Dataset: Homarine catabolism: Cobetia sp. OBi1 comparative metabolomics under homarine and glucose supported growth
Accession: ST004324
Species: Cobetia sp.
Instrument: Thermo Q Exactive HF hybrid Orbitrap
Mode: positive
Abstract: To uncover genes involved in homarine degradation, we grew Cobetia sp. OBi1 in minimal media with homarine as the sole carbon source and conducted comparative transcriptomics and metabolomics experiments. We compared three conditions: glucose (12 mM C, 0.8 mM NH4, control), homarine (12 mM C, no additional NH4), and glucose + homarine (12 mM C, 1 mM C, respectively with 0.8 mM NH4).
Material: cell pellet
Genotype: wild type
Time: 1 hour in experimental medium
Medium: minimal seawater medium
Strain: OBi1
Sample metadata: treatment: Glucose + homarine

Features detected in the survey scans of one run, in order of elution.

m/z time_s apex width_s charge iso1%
181.997 629 1.8e4 40 - -
220.082 629 1.5e4 10 - -
193.095 629 1.5e4 45 - -
225.035 629 1.5e4 15 - -
81.034 629 1.4e4 11 - -
188.948 629 1.3e4 27 - -
185.128 629 1.2e4 46 - -
367.028 629 1.1e4 7 - -
396.917 629 1.0e4 24 - -
405.098 629 1.0e4 9 - -
303.012 629 9.2e3 9 - -
547.916 629 9.1e3 19 - -
120.081 629 8.8e3 7 - -
207.077 629 8.5e3 8 - -
105.074 630 9.9e4 58 - -
260.161 630 5.8e4 12 - -
244.080 630 5.0e4 12 - -
178.986 630 5.0e4 51 - -
186.953 630 3.7e4 29 - -
184.046 630 3.5e4 14 - -
165.051 630 3.4e4 15 - -
219.027 630 3.0e4 13 - -
92.071 630 2.5e4 62 - -
423.024 630 2.1e4 10 - -
151.012 630 2.0e4 54 - -
200.969 630 1.8e4 37 - -
302.072 630 9.5e3 10 - -
158.118 630 9.2e3 11 - -
114.067 630 8.4e3 53 - -
198.098 632 4.2e4 14 - -
139.988 632 3.7e4 57 - -
261.121 632 3.0e4 45 - -
179.056 632 2.7e4 10 - -
307.027 632 2.6e4 12 - -
178.059 632 1.6e4 14 - -
166.059 632 1.2e4 43 - -
141.074 632 8.7e3 10 - -
281.030 633 5.6e4 9 - -
365.106 633 3.9e4 47 - -
385.004 633 3.3e4 12 - -
130.050 633 2.8e4 18 - -
283.090 633 2.2e4 10 - -
194.998 633 2.0e4 44 - -
158.081 633 1.7e4 15 - -
283.040 633 1.5e4 8 - -
226.129 633 1.1e4 14 - -
297.004 633 1.1e4 8 - -
175.054 633 1.0e4 5 - -
415.212 633 9.2e3 22 - -
261.059 634 7.1e4 10 - -
181.029 634 1.7e4 22 - -
141.984 634 1.6e4 40 - -
456.027 634 1.2e4 42 - -
421.094 635 1.6e4 6 - -
360.151 635 1.4e4 44 - -
171.186 635 1.1e4 48 - -
315.301 635 1.0e4 17 - -
241.030 636 1.0e5 7 - -
261.109 636 3.7e4 13 - -
140.057 636 2.4e4 52 - -
257.004 636 1.7e4 8 - -
670.255 636 1.5e4 7 - -
374.100 636 1.1e4 9 - -
117.139 636 8.8e3 15 - -
188.958 636 8.2e3 24 - -
149.014 637 4.4e4 63 - -
509.111 637 3.7e4 6 - -
352.118 637 3.2e4 13 - -
288.069 637 2.3e4 8 - -
429.016 637 1.9e4 18 - -
329.025 637 1.8e4 11 - -
399.111 637 1.7e4 10 - -
323.022 637 1.7e4 7 - -
452.980 637 1.7e4 6 - -
235.022 637 1.5e4 5 - -
123.081 637 1.4e4 57 - -
140.986 637 1.4e4 57 - -
437.088 637 1.4e4 5 - -
313.051 638 9.5e4 9 1 12
263.070 638 5.9e4 8 - -
168.033 638 3.6e4 9 - -
161.129 638 3.0e4 19 - -
401.000 638 2.8e4 8 - -
111.064 638 1.9e4 23 - -
448.025 638 1.6e4 6 - -
270.119 638 1.4e4 6 - -
432.239 638 1.2e4 56 - -
145.097 638 1.1e4 46 - -
136.971 638 9.1e3 6 - -
105.068 638 9.1e3 52 - -
72.045 638 9.1e3 14 - -
210.098 638 8.1e3 5 - -
113.060 638 8.1e3 9 - -
648.273 639 1.1e5 9 1 34
502.157 639 9.7e4 10 1 21
106.053 639 3.1e4 24 - -
487.129 639 2.8e4 7 - -
342.169 639 2.4e4 10 - -
94.042 639 2.3e4 18 - -
530.958 639 1.6e4 9 - -
210.197 639 1.5e4 49 - -
173.129 639 1.4e4 55 - -
339.140 639 1.3e4 5 - -
397.974 639 1.2e4 39 - -
144.102 639 1.1e4 11 - -
328.188 639 1.1e4 10 - -
248.077 639 9.6e3 10 - -
252.940 639 9.6e3 30 - -
396.043 639 8.7e3 6 - -
261.145 639 8.3e4 10 - -
290.269 639 4.5e4 78 - -
150.027 639 1.8e4 24 - -
139.050 639 1.8e4 19 - -
164.971 639 1.6e4 32 - -
669.079 639 1.4e4 4 - -
104.107 639 1.3e4 56 - -
115.095 639 1.3e4 42 - -
122.547 639 1.3e4 15 - -
473.265 639 1.1e4 15 - -
141.102 639 9.8e3 22 - -
254.019 639 9.5e3 6 - -
468.065 639 9.3e3 5 - -
171.051 639 8.1e3 5 - -
60.058 640 6.7e4 10 - -
340.036 640 4.4e4 11 - -
164.007 640 2.9e4 46 - -
575.122 640 1.7e4 7 - -
541.050 640 1.5e4 7 - -
288.290 640 1.2e4 58 - -
104.037 640 1.2e4 60 - -
106.075 640 1.1e4 48 - -
111.081 640 1.1e4 17 - -
194.085 642 1.1e5 20 - -
399.162 642 7.0e4 8 - -
330.140 642 5.3e4 11 - -
132.066 642 3.5e4 12 - -
132.079 642 3.0e4 6 - -
436.113 642 2.6e4 10 - -
158.071 642 2.1e4 11 - -
158.154 642 1.9e4 58 - -
381.063 642 1.9e4 5 - -
385.020 642 1.8e4 5 - -
270.149 642 1.7e4 8 - -
126.066 642 1.5e4 59 - -
97.065 642 1.4e4 59 - -
67.042 642 1.4e4 15 - -
273.254 642 1.2e4 52 - -
113.079 642 1.0e4 58 - -
372.150 642 7.5e4 10 - -
190.050 642 4.3e4 72 - -
637.126 642 4.1e4 15 1 48
495.113 642 3.4e4 9 - -
132.965 642 1.6e4 48 - -
257.153 642 1.5e4 10 - -
431.015 642 1.3e4 15 - -
109.029 643 6.3e4 11 - -
127.051 643 2.9e4 67 - -
75.094 643 1.5e4 59 - -
229.200 643 1.5e4 11 - -
183.010 643 1.3e4 27 - -
140.107 643 1.3e4 11 - -
364.091 644 7.4e4 11 - -
180.087 644 6.5e4 12 - -
204.087 644 6.0e4 13 - -
147.540 644 3.6e4 3 - -
87.056 644 3.1e4 71 - -
91.053 644 3.1e4 10 - -
165.068 644 3.0e4 12 - -
233.113 644 1.9e4 9 - -
127.039 645 1.1e5 11 - -
369.047 645 9.2e4 17 - -
554.194 645 8.1e4 10 1 25
163.060 645 5.6e4 10 - -
99.045 645 3.0e4 12 - -
162.096 645 2.9e4 12 - -
356.156 645 2.8e4 8 - -
73.077 646 6.9e4 72 - -
134.101 646 4.1e4 9 - -
182.166 646 4.0e4 66 - -
135.077 646 3.5e4 69 - -
69.034 646 2.9e4 8 - -
126.055 646 2.8e4 10 - -
396.396 646 2.2e4 20 - -
95.079 646 2.1e4 9 - -
60.067 646 2.0e4 17 - -
140.127 646 1.6e4 29 - -
131.118 647 1.1e5 185 - -
158.165 647 3.8e4 61 - -
230.248 647 3.1e4 20 - -
125.108 647 2.9e4 69 - -
388.145 647 2.2e4 12 - -
89.072 647 2.0e4 61 - -
161.096 647 2.0e4 12 - -
71.050 647 1.9e4 28 - -
274.274 648 1.0e5 92 1 18
147.541 648 6.6e4 11 - -
129.666 648 4.5e4 10 - -
130.436 648 4.4e4 6 - -
95.013 648 4.0e4 10 - -
313.144 648 3.6e4 69 - -
246.243 648 2.4e4 25 - -
112.087 648 2.2e4 66 - -
332.084 648 2.1e4 6 - -
329.280 648 1.7e4 14 - -
666.133 649 1.0e5 11 - -
415.156 649 9.4e4 10 - -
146.614 649 7.1e4 11 - -
158.027 649 5.1e4 20 - -
232.120 649 3.5e4 9 - -
597.105 649 2.6e4 16 - -
245.096 649 2.3e4 8 - -
370.049 649 2.3e4 13 - -
95.050 649 2.2e4 18 - -
343.296 649 2.1e4 15 - -
86.032 649 2.1e4 10 - -
252.145 650 8.1e4 77 - -
205.130 650 7.4e4 9 - -
82.066 650 5.1e4 11 - -
85.052 650 2.6e4 7 - -
260.053 650 2.2e4 8 - -
112.040 651 6.2e4 11 - -
85.042 651 4.6e4 9 - -
309.130 651 4.3e4 10 - -
142.087 651 2.5e4 18 - -
114.055 652 4.5e4 24 - -
141.001 652 3.4e4 12 - -
69.045 652 2.6e4 35 - -
146.910 652 2.4e4 8 - -
105.954 652 2.4e4 50 - -
91.055 652 2.3e4 19 - -
63.064 652 1.8e4 30 - -
107.061 653 5.3e4 26 - -
180.045 653 4.8e4 60 - -
102.067 653 2.2e4 7 - -
397.057 654 5.5e4 4 - -
358.165 654 5.0e4 9 - -
227.270 654 4.5e4 8 - -
88.051 654 4.2e4 12 - -
94.042 654 3.5e4 4 - -
329.025 654 3.3e4 8 - -
193.002 655 5.3e4 8 - -
119.069 655 4.4e4 26 - -
81.045 656 9.4e4 91 - -
97.992 656 3.9e4 11 - -
151.048 657 1.1e5 6 - -
152.032 657 5.8e4 6 - -
84.058 658 9.8e4 18 - -
191.041 658 7.4e4 12 - -
61.049 659 8.9e4 21 - -
99.056 659 8.3e4 24 - -
143.154 659 5.5e4 90 - -
411.990 660 9.7e4 63 - -
100.040 660 8.9e4 15 - -
262.025 660 8.1e4 15 - -
467.111 660 6.7e4 12 - -
136.087 660 5.9e4 11 - -
114.079 660 5.4e4 6 - -
60.067 660 5.1e4 11 - -
177.055 661 9.8e4 115 - -
118.050 661 4.4e4 8 - -
413.988 661 4.4e4 45 - -
385.005 661 4.3e4 13 - -
72.045 662 1.1e5 14 - -
383.116 662 6.0e4 14 - -
354.099 662 3.9e4 22 - -
157.134 663 6.3e4 43 - -
506.140 663 5.5e4 10 - -
431.033 664 1.1e5 15 - -
375.038 664 1.0e5 16 - -
136.062 664 8.2e4 21 - -
207.018 664 8.1e4 17 - -
511.125 664 5.5e4 7 - -
116.107 664 5.3e4 144 - -
370.053 665 1.1e5 16 - -
87.056 665 3.6e4 24 - -
158.928 666 8.2e4 12 - -
81.045 667 8.1e4 205 - -
193.002 667 6.6e4 19 - -
89.080 667 6.2e4 25 - -
724.084 668 4.9e4 11 - -
131.082 668 3.5e4 7 - -
268.086 669 7.1e4 11 - -
178.987 669 6.6e4 20 - -
290.269 669 5.0e4 30 - -
208.064 669 4.9e4 8 - -
100.087 669 4.1e4 33 - -
352.059 669 3.2e4 6 - -
456.027 669 2.7e4 17 - -
355.075 669 7.1e4 20 - -
147.984 669 5.5e4 14 - -
141.047 669 4.4e4 7 - -
82.053 669 2.7e4 17 - -
66.035 669 2.0e4 6 - -
92.071 670 3.6e4 18 - -
125.038 670 2.5e4 12 - -
91.055 670 2.3e4 42 - -
244.080 670 2.3e4 6 - -
84.058 671 7.1e4 6 - -
93.045 671 3.5e4 27 - -
272.970 671 3.1e4 7 - -
62.982 672 4.1e4 17 - -
88.040 672 3.6e4 10 - -
246.145 672 2.6e4 8 - -
93.041 672 2.5e4 10 - -
234.077 673 1.1e5 29 - -
120.081 673 7.8e4 11 - -
150.014 673 4.8e4 7 - -
166.065 673 4.8e4 11 - -
128.954 673 3.8e4 7 - -
189.124 673 2.9e4 11 - -
184.181 673 2.8e4 6 - -
182.166 673 2.5e4 10 - -
269.035 673 2.3e4 11 - -
89.035 673 1.9e4 13 - -
166.086 674 9.6e4 11 - -
123.056 674 7.7e4 37 - -
385.004 674 1.4e4 6 - -
133.062 674 1.1e4 4 - -
338.342 675 7.0e4 384 - -
368.098 675 3.9e4 19 - -
234.035 675 2.8e4 10 - -
223.978 675 2.1e4 9 - -
196.108 675 1.3e4 6 - -
71.050 675 1.1e4 8 - -
431.016 675 1.0e4 6 - -
84.058 676 6.8e4 25 - -
214.007 676 1.6e4 6 - -
144.138 676 1.5e4 5 - -
244.191 676 1.4e4 6 - -
128.082 676 1.3e4 5 - -
228.027 677 6.6e4 9 - -
102.067 677 1.7e4 7 - -
419.997 677 1.5e4 8 - -
276.120 678 2.1e4 11 - -
141.051 678 1.7e4 8 - -
312.041 678 1.7e4 9 - -
117.103 678 9.8e3 7 - -
456.884 678 8.4e3 4 - -
294.041 679 8.1e4 11 - -
337.125 679 7.1e4 8 - -
103.956 679 5.0e4 184 - -
407.081 679 3.7e4 9 - -
272.172 679 2.7e4 11 - -
248.125 679 1.8e4 5 - -
195.003 680 8.8e4 12 - -
260.027 680 8.1e4 15 - -
254.020 680 4.9e4 11 - -
98.985 680 4.9e4 7 - -
316.023 680 3.9e4 10 - -
250.051 680 2.8e4 7 - -
277.200 680 2.4e4 13 - -
427.152 680 1.9e4 7 - -
431.120 682 9.2e4 8 - -
76.040 682 8.9e4 5 - -
453.102 682 7.5e4 7 - -
85.042 682 4.5e4 5 - -
125.082 682 1.9e4 13 - -
120.091 682 1.7e4 4 - -
121.095 682 1.7e4 6 - -
363.117 683 2.4e4 11 - -
89.072 683 2.0e4 14 - -
91.059 683 1.7e4 6 - -
429.016 684 3.4e4 15 - -
144.066 684 3.2e4 14 - -
63.064 684 2.8e4 15 - -
98.985 685 4.8e4 9 - -
127.050 685 2.5e4 13 - -
239.139 685 7.9e4 26 - -
127.073 685 6.5e4 113 - -
359.149 685 5.7e4 17 - -
129.666 685 3.6e4 17 - -
259.148 685 3.5e4 15 - -
339.265 685 3.0e4 16 - -
429.063 685 2.5e4 11 - -
443.099 685 2.3e4 8 - -
227.268 686 4.7e4 14 - -
333.061 686 4.0e4 21 - -
109.077 686 2.2e4 19 - -
317.084 687 1.0e5 22 - -
112.062 687 8.8e4 21 - -
161.092 687 8.6e4 25 - -
88.113 687 7.4e4 126 - -
147.928 687 6.6e4 12 - -
95.069 687 4.1e4 21 - -
87.064 688 6.3e4 4 - -
148.193 688 5.8e4 16 - -
136.062 688 3.6e4 151 - -
594.400 688 3.5e4 13 - -
103.052 688 2.8e4 10 - -
85.042 689 9.9e4 9 - -
304.016 689 7.2e4 15 - -
252.083 689 6.2e4 15 - -
325.998 689 4.1e4 19 - -
106.053 689 3.8e4 15 - -
130.436 689 3.7e4 16 - -
105.045 689 3.6e4 22 - -
459.077 689 3.1e4 22 - -
91.042 689 2.6e4 12 - -
146.093 690 7.7e4 8 - -
180.160 690 5.6e4 212 - -
